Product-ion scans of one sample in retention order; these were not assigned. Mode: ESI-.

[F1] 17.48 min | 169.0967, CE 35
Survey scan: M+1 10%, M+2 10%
52.937 = 6
54.005 = 5
71.961 = 6
95.903 = 6
107.907 = 6
125.095 = 13
125.107 = 7
157.843 = 7
169.097 = 100

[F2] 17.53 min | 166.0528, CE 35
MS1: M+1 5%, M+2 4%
56.994 = 1
60.992 = 4
68.994 = 12
79.956 = 35
80.964 = 3
122.031 = 1
122.966 = 11
140.976 = 6
166.053 = 100

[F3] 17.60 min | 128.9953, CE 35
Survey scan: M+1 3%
58.992 = 98
68.994 = 74
85.028 = 10
128.995 = 100

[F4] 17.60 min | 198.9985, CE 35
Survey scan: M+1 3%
50.055 = 1
54.931 = 1
55.951 = 1
58.992 = 21
68.994 = 26
78.958 = 3
85.061 = 1
128.995 = 100
129.033 = 1
146.986 = 14
153.887 = 1
154.958 = 6
180.955 = 2
192.896 = 2

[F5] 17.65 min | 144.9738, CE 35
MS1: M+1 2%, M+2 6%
56.994 = 100
60.992 = 14
73.028 = 2
81.106 = 2
83.048 = 5
99.041 = 3
100.984 = 18
101.059 = 4
111.894 = 2

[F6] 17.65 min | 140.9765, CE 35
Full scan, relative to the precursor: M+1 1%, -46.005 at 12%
56.994 = 10
60.992 = 6
67.914 = 2
74.992 = 100
75.993 = 8
96.986 = 2
122.966 = 6
140.976 = 3

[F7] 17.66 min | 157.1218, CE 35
74.992 = 5
78.958 = 2
90.970 = 100
113.059 = 4
129.974 = 2
133.017 = 3
157.122 = 56

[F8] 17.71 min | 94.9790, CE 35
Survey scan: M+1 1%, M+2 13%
58.970 = 1
76.968 = 100
94.979 = 69

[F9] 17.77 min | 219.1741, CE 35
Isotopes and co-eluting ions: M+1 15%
219.084 = 1
219.140 = 1
219.174 = 100
219.219 = 1
219.252 = 1
219.275 = 1

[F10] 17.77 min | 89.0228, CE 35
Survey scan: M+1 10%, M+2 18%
71.012 = 4
73.010 = 6
89.023 = 100

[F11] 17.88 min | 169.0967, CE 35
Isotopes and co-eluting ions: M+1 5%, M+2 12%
71.012 = 10
78.004 = 8
125.096 = 14
142.122 = 10
152.106 = 9
169.097 = 100

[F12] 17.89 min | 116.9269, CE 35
59.012 = 2
59.074 = 1
60.992 = 36
72.968 = 15
73.028 = 17
74.992 = 3
99.924 = 17
108.869 = 1
116.927 = 100

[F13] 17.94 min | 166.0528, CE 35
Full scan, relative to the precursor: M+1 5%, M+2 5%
56.994 = 3
59.984 = 1
60.992 = 9
68.994 = 17
79.956 = 35
80.963 = 3
96.987 = 1
114.963 = 1
122.966 = 32
140.976 = 21
166.053 = 100

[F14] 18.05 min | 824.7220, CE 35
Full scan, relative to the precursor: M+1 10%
166.053 = 41
211.188 = 24
497.954 = 26
506.829 = 30
594.810 = 27
612.794 = 100
718.760 = 31

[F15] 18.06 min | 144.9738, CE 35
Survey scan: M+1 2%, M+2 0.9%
56.994 = 100
60.992 = 15
99.041 = 6
100.984 = 18

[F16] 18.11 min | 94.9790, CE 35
58.970 = 1
76.968 = 100
76.989 = 1
94.979 = 70

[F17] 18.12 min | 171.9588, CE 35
58.985 = 7
65.995 = 23
111.080 = 10
154.946 = 100
154.959 = 69

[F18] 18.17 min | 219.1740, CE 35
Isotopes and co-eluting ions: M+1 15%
219.097 = 1
219.139 = 1
219.174 = 100
219.219 = 1
219.264 = 1

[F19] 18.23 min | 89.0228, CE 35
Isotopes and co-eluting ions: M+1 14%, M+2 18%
51.023 = 3
59.012 = 5
79.111 = 3
89.023 = 100

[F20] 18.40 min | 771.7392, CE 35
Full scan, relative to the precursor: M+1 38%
77.605 = 27
91.240 = 100
91.246 = 58
91.797 = 27
116.926 = 29
619.769 = 39

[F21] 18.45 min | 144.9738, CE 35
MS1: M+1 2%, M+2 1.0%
56.994 = 100
60.992 = 14
99.041 = 3
100.984 = 17

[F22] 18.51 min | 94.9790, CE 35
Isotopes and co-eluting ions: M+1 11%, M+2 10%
58.970 = 1
76.968 = 100
76.989 = 1
94.979 = 69

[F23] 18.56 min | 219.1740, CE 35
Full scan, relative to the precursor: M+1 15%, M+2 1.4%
219.091 = 1
219.139 = 2
219.174 = 100
219.220 = 1
219.247 = 1
219.269 = 1

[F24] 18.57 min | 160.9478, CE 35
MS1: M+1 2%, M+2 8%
60.992 = 100
72.968 = 62
95.984 = 1
115.015 = 2
116.958 = 13
120.971 = 6

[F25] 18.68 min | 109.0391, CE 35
50.100 = 63
50.350 = 55
52.744 = 78
61.461 = 64
91.240 = 100
91.245 = 100
96.888 = 77
98.025 = 73
104.711 = 76
106.880 = 73

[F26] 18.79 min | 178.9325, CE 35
50.977 = 12
56.994 = 42
78.958 = 26
87.008 = 30
90.923 = 15
94.991 = 100
112.080 = 18
120.970 = 19
122.966 = 69
122.975 = 22
128.038 = 17
140.976 = 26
161.045 = 29
170.917 = 20

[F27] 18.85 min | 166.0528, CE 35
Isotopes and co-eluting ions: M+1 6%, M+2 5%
56.994 = 3
57.902 = 1
59.984 = 1
60.992 = 11
62.977 = 1
68.994 = 28
70.063 = 1
79.956 = 35
80.963 = 3
96.987 = 1
102.945 = 1
114.963 = 1
117.077 = 1
122.031 = 1
122.966 = 32
140.977 = 17
166.053 = 100

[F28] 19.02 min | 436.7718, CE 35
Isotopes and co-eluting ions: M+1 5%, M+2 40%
60.992 = 1
72.968 = 4
130.937 = 1
236.764 = 1
236.860 = 100
236.885 = 1
254.871 = 4

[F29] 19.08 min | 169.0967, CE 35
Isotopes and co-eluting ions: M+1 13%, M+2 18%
54.063 = 7
55.899 = 7
56.037 = 8
71.012 = 8
101.007 = 10
125.096 = 10
132.857 = 8
142.122 = 15
169.097 = 100

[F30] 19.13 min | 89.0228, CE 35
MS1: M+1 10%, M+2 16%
54.020 = 4
58.985 = 3
59.012 = 4
71.013 = 3
73.010 = 3
89.023 = 100

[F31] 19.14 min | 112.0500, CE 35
52.045 = 6
68.994 = 55
76.925 = 6
85.028 = 7
112.050 = 100

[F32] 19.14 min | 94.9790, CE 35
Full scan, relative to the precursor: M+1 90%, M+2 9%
58.970 = 1
76.968 = 100
94.979 = 64

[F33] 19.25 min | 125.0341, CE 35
65.037 = 71
114.859 = 76
125.033 = 100

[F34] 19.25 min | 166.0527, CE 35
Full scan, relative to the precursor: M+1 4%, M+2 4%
56.994 = 1
60.992 = 1
68.994 = 20
79.956 = 38
79.976 = 1
80.964 = 3
121.028 = 1
122.032 = 1
122.966 = 4
140.976 = 2
150.007 = 1
166.053 = 100

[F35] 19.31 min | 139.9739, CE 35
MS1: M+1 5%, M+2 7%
56.994 = 6
60.992 = 70
72.968 = 19
74.992 = 10
78.957 = 10
95.984 = 100
131.091 = 6

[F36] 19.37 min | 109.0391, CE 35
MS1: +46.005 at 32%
58.028 = 77
76.945 = 91
95.872 = 96
96.068 = 100

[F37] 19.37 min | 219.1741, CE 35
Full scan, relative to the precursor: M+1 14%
60.992 = 2
156.912 = 1
219.174 = 100

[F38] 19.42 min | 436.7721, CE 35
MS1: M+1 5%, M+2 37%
72.968 = 3
119.041 = 1
236.824 = 2
236.839 = 2
236.860 = 100
254.871 = 4
298.878 = 1
336.810 = 2
408.254 = 1

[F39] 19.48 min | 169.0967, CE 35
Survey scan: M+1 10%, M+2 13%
71.012 = 6
125.096 = 11
169.096 = 100

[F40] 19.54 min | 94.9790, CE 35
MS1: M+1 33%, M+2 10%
58.970 = 1
76.968 = 100
94.979 = 74

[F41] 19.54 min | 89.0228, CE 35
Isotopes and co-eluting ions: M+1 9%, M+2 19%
59.012 = 5
71.012 = 4
73.010 = 4
89.023 = 100

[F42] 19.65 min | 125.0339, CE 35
58.005 = 60
99.357 = 86
115.710 = 71
125.034 = 100

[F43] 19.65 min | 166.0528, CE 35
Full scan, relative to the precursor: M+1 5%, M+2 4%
68.994 = 19
79.956 = 34
80.964 = 3
122.031 = 1
122.966 = 1
140.976 = 1
166.053 = 100

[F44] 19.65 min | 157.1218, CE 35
56.994 = 3
74.992 = 79
75.993 = 15
75.997 = 3
90.970 = 16
102.054 = 6
113.059 = 7
157.122 = 100

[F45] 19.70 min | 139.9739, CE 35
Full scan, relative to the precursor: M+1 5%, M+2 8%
56.995 = 10
60.992 = 52
72.968 = 12
74.993 = 23
78.958 = 19
95.978 = 16
95.984 = 100

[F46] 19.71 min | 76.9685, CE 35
53.518 = 1
54.301 = 1
55.181 = 1
56.718 = 1
58.019 = 1
59.984 = 4
60.014 = 1
60.095 = 1
76.968 = 100

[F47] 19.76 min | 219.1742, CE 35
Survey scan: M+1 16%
219.082 = 1
219.140 = 1
219.174 = 100
219.219 = 1
219.255 = 1

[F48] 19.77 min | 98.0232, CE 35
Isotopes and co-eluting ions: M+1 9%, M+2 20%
60.014 = 4
60.991 = 6
68.994 = 4
98.023 = 100

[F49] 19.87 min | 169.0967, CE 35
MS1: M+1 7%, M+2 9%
71.012 = 10
76.041 = 3
125.096 = 6
142.121 = 4
169.097 = 100

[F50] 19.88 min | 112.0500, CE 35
68.994 = 46
68.998 = 8
93.017 = 6
112.050 = 100

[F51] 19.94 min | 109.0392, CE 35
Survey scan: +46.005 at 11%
50.982 = 86
67.803 = 100

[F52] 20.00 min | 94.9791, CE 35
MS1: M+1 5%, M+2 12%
58.970 = 2
76.968 = 100
94.979 = 69

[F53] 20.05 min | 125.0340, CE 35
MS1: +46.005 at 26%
59.224 = 100
66.153 = 81
100.210 = 86
101.448 = 100
105.987 = 92
114.997 = 87
125.034 = 98

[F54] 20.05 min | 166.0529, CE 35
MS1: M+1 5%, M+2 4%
60.992 = 1
68.994 = 11
79.956 = 33
80.964 = 2
122.031 = 1
122.966 = 4
140.976 = 2
166.053 = 100

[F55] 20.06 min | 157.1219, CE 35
74.992 = 54
75.993 = 8
90.970 = 100
90.991 = 2
113.059 = 7
130.040 = 2
157.122 = 83

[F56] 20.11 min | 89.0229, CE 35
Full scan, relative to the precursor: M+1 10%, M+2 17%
59.012 = 4
71.012 = 4
73.010 = 5
89.023 = 100

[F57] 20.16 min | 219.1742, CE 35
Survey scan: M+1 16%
219.088 = 1
219.130 = 1
219.140 = 1
219.174 = 100
219.217 = 1
219.248 = 1
219.272 = 1

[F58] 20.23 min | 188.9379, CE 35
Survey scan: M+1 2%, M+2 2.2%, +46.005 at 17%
56.994 = 79
59.984 = 12
99.041 = 5
114.963 = 12
148.960 = 17
188.938 = 100

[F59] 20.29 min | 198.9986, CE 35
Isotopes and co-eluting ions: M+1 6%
53.940 = 1
58.992 = 23
60.992 = 3
68.994 = 29
78.958 = 4
128.995 = 100
129.034 = 2
129.999 = 2
130.991 = 3
137.885 = 2
146.986 = 12
154.958 = 11
179.024 = 1
180.955 = 3

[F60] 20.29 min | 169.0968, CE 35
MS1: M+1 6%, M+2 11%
71.012 = 8
103.885 = 4
125.096 = 10
136.149 = 5
142.122 = 6
169.097 = 100

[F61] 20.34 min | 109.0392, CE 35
51.333 = 80
52.700 = 62
58.029 = 79
77.746 = 90
78.909 = 91
91.243 = 86
97.960 = 100

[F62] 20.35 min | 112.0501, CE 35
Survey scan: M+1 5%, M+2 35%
63.160 = 5
68.994 = 48
69.800 = 5
71.730 = 5
91.243 = 7
106.073 = 5
112.050 = 100

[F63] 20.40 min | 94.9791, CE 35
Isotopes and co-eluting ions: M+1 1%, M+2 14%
58.971 = 2
76.968 = 100
94.979 = 71

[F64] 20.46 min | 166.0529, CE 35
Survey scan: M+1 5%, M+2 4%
56.994 = 1
60.992 = 2
68.994 = 13
79.935 = 1
79.956 = 36
80.964 = 3
122.031 = 1
122.966 = 7
140.976 = 3
166.053 = 100

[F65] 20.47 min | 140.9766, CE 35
56.994 = 5
60.956 = 2
60.992 = 3
74.992 = 100
75.993 = 6
93.914 = 2
122.965 = 3

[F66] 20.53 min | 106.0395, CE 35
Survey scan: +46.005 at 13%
51.256 = 24
51.905 = 23
64.421 = 23
71.469 = 22
78.439 = 26
81.208 = 23
88.312 = 25
102.081 = 25
106.039 = 100

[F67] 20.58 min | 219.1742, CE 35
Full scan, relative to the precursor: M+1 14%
219.078 = 1
219.100 = 1
219.130 = 1
219.174 = 100
219.259 = 1

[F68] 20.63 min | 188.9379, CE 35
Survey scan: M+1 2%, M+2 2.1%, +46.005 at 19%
56.994 = 83
59.984 = 13
75.066 = 3
114.963 = 12
130.867 = 3
133.043 = 4
148.960 = 13
162.958 = 6
188.938 = 100

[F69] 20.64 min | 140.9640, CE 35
56.994 = 4
61.078 = 2
66.008 = 2
74.992 = 100
75.993 = 8
122.966 = 3
136.870 = 2
140.964 = 2

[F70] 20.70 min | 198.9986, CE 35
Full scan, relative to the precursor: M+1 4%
58.992 = 21
68.994 = 21
78.957 = 5
79.875 = 2
85.920 = 1
123.079 = 1
128.958 = 1
128.995 = 100
130.991 = 2
132.983 = 2
137.991 = 1
146.986 = 16
154.958 = 11
172.974 = 2
176.102 = 2
176.941 = 2
180.955 = 3

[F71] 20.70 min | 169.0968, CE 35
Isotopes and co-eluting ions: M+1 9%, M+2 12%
71.012 = 9
94.992 = 6
115.931 = 7
125.095 = 14
142.122 = 9
169.097 = 100

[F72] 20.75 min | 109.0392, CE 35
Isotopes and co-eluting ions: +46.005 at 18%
51.094 = 53
51.137 = 57
67.335 = 66
91.243 = 100

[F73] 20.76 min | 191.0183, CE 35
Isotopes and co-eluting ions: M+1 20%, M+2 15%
64.929 = 18
81.881 = 19
85.028 = 42
87.007 = 94
88.010 = 24
111.007 = 100
140.944 = 23
164.938 = 90
166.052 = 22

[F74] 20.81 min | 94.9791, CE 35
58.970 = 2
76.968 = 100
94.979 = 72

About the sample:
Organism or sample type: Mus musculus
Instrument: Thermo Q Exactive Orbitrap
Preparation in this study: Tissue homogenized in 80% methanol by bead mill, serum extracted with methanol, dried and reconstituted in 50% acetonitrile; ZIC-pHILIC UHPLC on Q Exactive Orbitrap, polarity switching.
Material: fetal brain
Treatment: 13C-glucose infusion of dam for 3 hours
Genotype: wild type dam
Health: normal pregnancy (euglycemic)
Time: embryonic day 12
Dataset: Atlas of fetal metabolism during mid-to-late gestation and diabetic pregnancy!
